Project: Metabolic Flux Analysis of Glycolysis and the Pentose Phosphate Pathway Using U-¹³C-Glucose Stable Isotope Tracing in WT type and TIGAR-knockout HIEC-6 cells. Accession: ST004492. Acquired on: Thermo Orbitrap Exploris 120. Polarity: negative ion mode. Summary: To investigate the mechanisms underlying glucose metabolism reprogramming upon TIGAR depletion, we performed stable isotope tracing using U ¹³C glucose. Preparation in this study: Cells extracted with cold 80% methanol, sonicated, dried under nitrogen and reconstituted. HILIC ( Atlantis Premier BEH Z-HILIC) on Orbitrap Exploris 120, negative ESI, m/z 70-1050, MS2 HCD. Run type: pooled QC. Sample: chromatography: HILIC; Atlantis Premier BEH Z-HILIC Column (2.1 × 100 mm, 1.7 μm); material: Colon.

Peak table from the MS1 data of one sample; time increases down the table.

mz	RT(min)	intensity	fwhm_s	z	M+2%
478.9745	6.12	4.0e4	28	-	-
191.9839	6.12	4.3e5	2	-	-
177.9031	6.12	3.8e5	9	-	-
273.8903	6.12	4.7e4	2	-	-
505.9884	6.12	3.2e4	6	-	-
92.0254	6.12	2.7e4	4	-	-
200.9452	6.13	5.2e4	6	-	-
170.9066	6.13	3.9e4	4	-	-
96.0091	6.13	3.0e4	3	-	-
415.9537	6.13	2.9e4	6	-	-
219.1754	6.13	2.7e4	3	-	-
373.8084	6.13	3.8e4	5	-	-
352.8574	6.13	3.4e4	11	-	-
197.8565	6.13	3.3e4	11	-	-
391.8562	6.13	3.0e4	5	-	-
238.9752	6.13	2.9e4	2	-	-
112.0517	6.14	1.9e5	139	-	-
169.9089	6.14	7.6e4	2	-	-
98.9559	6.14	4.3e4	4	-	-
389.8608	6.14	4.0e4	6	-	-
196.8855	6.14	3.5e4	3	-	-
282.2520	6.14	3.5e4	26	-	-
262.8187	6.14	3.1e4	10	-	-
273.8270	6.14	2.8e4	2	-	-
194.9279	6.14	2.7e4	3	-	-
218.8519	6.14	3.7e5	17	1	-
213.8988	6.14	2.6e5	4	-	-
218.9422	6.14	2.5e5	50	-	-
194.9006	6.14	2.0e5	8	-	-
118.9328	6.14	1.4e5	84	-	-
178.8442	6.14	1.3e5	27	-	-
212.9009	6.14	1.1e5	5	-	-
376.8568	6.14	9.0e4	6	1	-
336.8782	6.14	9.0e4	4	-	-
316.7791	6.14	8.4e4	4	-	-
334.7976	6.14	7.3e4	7	-	-
277.8205	6.14	6.8e4	7	-	-
189.8544	6.14	6.4e4	4	-	-
295.9019	6.14	6.3e4	4	-	-
219.8522	6.14	5.3e4	8	-	-
274.8258	6.14	4.6e4	4	-	-
388.8933	6.14	4.0e4	5	-	-
238.9498	6.14	3.9e4	7	-	-
297.8290	6.14	3.8e4	19	-	-
237.9562	6.14	3.3e4	14	-	-
317.7793	6.14	3.2e4	5	-	-
282.9481	6.14	3.2e4	2	-	-
426.9633	6.14	3.0e4	3	-	-
99.9257	6.15	3.2e5	3	-	-
73.0295	6.15	1.8e5	23	-	-
168.9111	6.15	8.9e4	4	-	-
118.9420	6.15	4.0e4	3	-	-
296.9779	6.15	3.6e4	11	-	-
404.9039	6.15	2.9e4	5	-	-
296.8996	6.15	2.8e4	2	-	-
215.8595	6.15	9.9e4	6	-	-
99.9257	6.16	3.2e5	1	-	-
292.8367	6.16	2.9e5	11	-	-
199.8510	6.16	2.8e5	21	-	-
276.8205	6.16	2.5e5	11	-	-
372.8083	6.16	1.2e5	8	-	-
298.8796	6.16	5.8e4	8	-	-
76.9700	6.16	5.3e4	2	-	-
272.8291	6.16	4.9e4	3	-	-
134.8969	6.16	4.4e4	6	-	-
606.9098	6.16	3.3e4	18	-	-
296.8293	6.16	1.7e5	19	-	-
143.9156	6.16	1.6e5	16	-	-
342.7981	6.16	7.6e4	3	-	-
377.9050	6.16	5.7e4	4	-	-
390.8585	6.16	5.5e4	4	-	-
318.8676	6.16	5.4e4	5	-	-
87.0451	6.16	4.4e4	2	-	-
577.9376	6.16	3.9e4	6	-	-
562.9059	6.16	3.5e4	8	-	-
180.8421	6.17	1.2e5	24	-	-
210.1579	6.17	3.5e4	2	-	-
88.9880	6.17	3.1e4	4	-	-
158.8931	6.17	3.1e4	1	-	-
200.8512	6.17	7.0e4	18	-	-
273.8896	6.17	4.3e4	5	-	-
193.9632	6.17	3.8e4	9	-	-
494.9185	6.17	3.1e4	2	-	-
135.8948	6.17	2.2e5	50	-	-
340.9264	6.17	5.8e4	10	-	-
296.8354	6.17	5.1e4	26	-	-
194.9777	6.17	3.3e4	4	-	-
256.8201	6.17	2.8e4	2	-	-
112.0153	6.17	2.8e4	4	-	-
71.0139	6.17	2.8e4	2	-	-
238.0721	6.17	2.7e4	6	-	-
352.8575	6.19	4.3e4	4	-	-
134.8971	6.19	4.1e4	6	-	-
592.9138	6.19	3.2e4	2	-	-
174.9008	6.19	7.2e4	17	-	-
76.9698	6.19	4.9e4	2	-	-
100.9461	6.19	3.7e4	1	-	-
487.8617	6.19	3.6e4	8	-	-
189.8639	6.19	3.3e4	4	-	-
347.8596	6.20	4.2e4	8	-	-
